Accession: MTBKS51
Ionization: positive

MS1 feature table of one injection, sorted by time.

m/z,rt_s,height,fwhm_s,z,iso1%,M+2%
545.456,988,8.3e1,6,-,-,-
539.527,988,8.2e1,3,-,-,-
408.359,988,5.3e1,19,-,-,-
809.522,988,4.8e1,6,-,-,-
582.471,988,4.7e1,8,-,-,-
407.328,988,3.8e1,12,-,-,-
534.486,989,1.3e2,21,-,-,-
559.461,989,9.2e1,7,-,-,-
585.474,989,8.9e1,4,-,-,-
676.643,989,7.9e1,11,-,-,-
758.585,989,7.2e1,4,-,-,-
702.671,989,4.4e1,7,-,-,-
573.452,989,1.2e2,3,-,-,-
574.509,989,1.1e2,4,-,-,-
510.483,989,1.1e2,5,-,-,-
607.584,989,9.3e1,5,-,-,-
577.536,989,9.0e1,6,-,-,-
718.542,989,3.7e1,4,-,-,-
746.563,990,1.1e2,4,-,-,-
513.417,990,1.0e2,12,-,-,-
532.466,990,9.3e1,14,-,-,-
496.472,990,9.1e1,8,-,-,-
499.391,990,8.8e1,7,-,-,-
449.366,990,8.6e1,3,-,-,-
627.521,990,7.8e1,3,-,-,-
503.417,990,7.7e1,9,-,-,-
478.416,990,7.5e1,8,-,-,-
504.432,990,6.9e1,5,-,-,-
526.525,990,6.3e1,5,-,-,-
377.297,990,6.2e1,7,-,-,-
756.595,990,4.1e1,5,-,-,-
705.500,990,1.2e2,6,-,-,-
630.573,990,1.0e2,7,-,-,-
684.567,990,9.8e1,7,-,-,-
650.635,990,9.6e1,3,-,-,-
502.410,990,5.7e1,6,-,-,-
537.487,991,1.2e2,5,-,-,-
540.538,991,9.9e1,10,-,-,-
443.328,991,8.1e1,10,-,-,-
397.334,991,7.0e1,3,-,-,-
184.987,991,5.8e1,10,-,-,-
645.598,991,4.6e1,4,-,-,-
363.284,991,4.2e1,5,-,-,-
772.619,991,4.1e1,4,-,-,-
766.510,991,3.9e1,7,-,-,-
379.301,991,1.2e2,97,-,-,-
623.585,991,8.3e1,5,-,-,-
540.436,991,6.9e1,4,-,-,-
490.420,991,6.6e1,6,-,-,-
644.472,991,5.8e1,5,-,-,-
877.649,991,4.2e1,5,-,-,-
714.567,992,1.1e2,7,-,-,-
698.587,992,8.7e1,8,-,-,-
664.655,992,7.3e1,5,-,-,-
706.500,992,6.4e1,6,-,-,-
747.546,992,6.2e1,14,-,-,-
721.467,992,4.4e1,4,-,-,-
102.076,992,4.1e1,6,-,-,-
735.442,992,9.5e1,5,1,50,-
273.167,992,8.5e1,14,-,-,-
703.532,992,7.3e1,5,-,-,-
408.352,992,5.8e1,8,-,-,-
677.464,992,5.6e1,3,-,-,-
381.315,992,5.4e1,4,-,-,-
739.583,992,4.9e1,5,-,-,-
389.285,992,3.8e1,4,-,-,-
601.495,993,1.2e2,9,-,-,-
568.577,993,8.8e1,11,1,55,-
618.457,993,6.4e1,5,-,-,-
924.242,993,6.1e1,8,-,-,-
446.333,993,5.9e1,5,-,-,-
672.505,993,5.4e1,7,-,-,-
583.578,993,5.0e1,3,-,-,-
926.246,993,4.8e1,6,-,-,-
182.194,993,3.4e1,6,-,-,-
626.524,993,1.2e2,6,-,-,-
636.610,993,9.9e1,4,-,-,-
526.520,993,8.3e1,11,-,-,-
579.552,993,8.2e1,4,-,-,-
595.578,993,7.9e1,10,-,-,-
663.449,993,6.4e1,6,-,-,-
724.619,993,5.5e1,7,-,-,-
741.604,993,5.1e1,5,-,-,-
630.452,993,4.9e1,7,-,-,-
460.356,993,4.9e1,3,-,-,-
692.682,993,4.6e1,5,-,-,-
927.232,993,4.6e1,11,-,-,-
455.372,994,9.2e1,6,-,-,-
523.485,994,8.9e1,11,-,-,-
507.445,994,8.7e1,4,-,-,-
671.553,994,7.9e1,3,-,-,-
695.580,994,5.2e1,5,-,-,-
502.422,994,4.8e1,4,-,-,-
628.190,994,3.6e1,7,-,-,-
655.208,994,3.4e1,4,-,-,-
642.552,994,9.6e1,4,-,-,-
537.499,994,9.4e1,7,-,-,-
530.432,994,8.9e1,4,-,-,-
558.480,994,8.5e1,8,-,-,-
504.437,994,7.5e1,20,-,-,-
633.591,994,6.7e1,3,-,-,-
726.603,994,6.5e1,5,-,-,-
925.240,994,5.3e1,9,-,-,-
517.433,995,8.4e1,5,-,-,-
515.414,995,7.6e1,4,-,-,-
678.651,995,7.2e1,9,-,-,-
411.347,995,6.9e1,11,-,-,-
367.303,995,5.9e1,5,-,-,-
488.386,995,5.9e1,9,-,-,-
556.566,995,3.7e1,3,-,-,-
487.366,995,1.1e2,9,-,-,-
670.563,995,1.1e2,5,-,-,-
626.186,995,1.1e2,8,1,49,-
577.525,995,1.0e2,11,-,-,-
584.493,995,1.0e2,5,-,-,-
600.455,995,8.9e1,5,-,-,-
533.456,995,8.8e1,4,-,-,-
583.479,995,8.4e1,11,-,-,-
507.453,995,8.4e1,9,-,-,-
667.185,995,8.2e1,5,-,-,-
707.496,995,6.4e1,5,-,-,-
368.305,995,4.0e1,14,-,-,-
322.293,995,3.4e1,6,-,-,-
535.471,996,1.2e2,10,-,-,-
870.545,996,1.1e2,23,-,-,-
510.486,996,1.1e2,12,-,-,-
520.465,996,1.0e2,10,-,-,-
699.578,996,7.1e1,5,-,-,-
682.598,996,6.5e1,9,-,-,-
654.193,996,4.9e1,5,-,-,-
503.341,996,4.7e1,9,-,-,-
359.234,996,4.2e1,9,-,-,-
102.093,996,3.9e1,6,-,-,-
763.499,996,3.6e1,3,-,-,-
508.469,996,1.2e2,5,-,-,-
563.486,996,1.1e2,4,-,-,-
616.564,996,9.7e1,5,-,-,-
451.385,996,8.4e1,21,-,-,-
582.470,996,8.0e1,8,-,-,-
676.646,996,7.8e1,5,-,-,-
544.466,996,7.5e1,5,-,-,-
516.424,996,7.3e1,5,-,-,-
728.559,996,6.9e1,5,-,-,-
448.365,996,6.0e1,8,-,-,-
631.474,996,5.9e1,5,-,-,-
680.682,996,4.4e1,7,-,-,-
470.462,996,4.2e1,5,-,-,-
611.629,996,4.1e1,3,-,-,-
142.099,996,4.1e1,8,-,-,-
358.264,996,3.5e1,6,-,-,-
229.140,996,3.2e1,5,-,-,-
438.379,997,1.1e2,10,-,-,-
521.471,997,9.7e1,6,-,-,-
505.433,997,8.1e1,4,-,-,-
450.400,997,7.8e1,6,-,-,-
652.652,997,5.7e1,3,-,-,-
628.180,997,3.2e1,8,-,-,-
584.481,997,1.0e2,10,-,-,-
481.425,997,1.0e2,5,-,-,-
479.418,997,8.3e1,10,-,-,-
450.395,997,8.1e1,11,-,-,-
637.611,997,7.0e1,6,-,-,-
511.478,997,6.6e1,8,-,-,-
419.346,997,6.6e1,3,-,-,-
707.480,997,5.8e1,11,-,-,-
442.356,997,5.3e1,6,-,-,-
498.397,998,1.2e2,11,-,-,-
465.400,998,9.0e1,24,-,-,-
466.415,998,7.8e1,9,-,-,-
533.360,998,7.7e1,3,-,-,-
464.400,998,7.5e1,14,-,-,-
667.553,998,7.1e1,6,-,-,-
367.310,998,6.5e1,8,-,-,-
630.467,998,4.5e1,3,-,-,-
369.312,998,4.4e1,8,-,-,-
513.406,998,9.1e1,5,-,-,-
473.359,998,8.2e1,9,-,-,-
397.328,998,8.0e1,7,-,-,-
716.553,998,6.5e1,4,-,-,-
664.461,998,4.2e1,4,-,-,-
659.619,998,3.9e1,7,-,-,-
739.620,998,3.5e1,3,-,-,-
556.562,998,3.5e1,6,-,-,-
490.417,999,7.4e1,8,-,-,-
486.382,999,7.2e1,9,-,-,-
461.368,999,7.1e1,11,-,-,-
443.325,999,6.7e1,7,-,-,-
596.490,999,6.0e1,7,-,-,-
291.248,999,5.9e1,7,-,-,-
790.574,999,5.6e1,5,-,-,-
407.333,999,4.9e1,6,-,-,-
563.493,1000,1.2e2,4,-,-,-
335.280,1000,1.1e2,7,-,-,-
547.478,1000,9.1e1,9,-,-,-
423.342,1000,9.1e1,9,-,-,-
437.368,1000,8.7e1,12,-,-,-
493.430,1000,8.4e1,9,-,-,-
567.546,1000,7.9e1,7,-,-,-
517.427,1000,7.1e1,4,-,-,-
526.531,1000,6.1e1,6,-,-,-
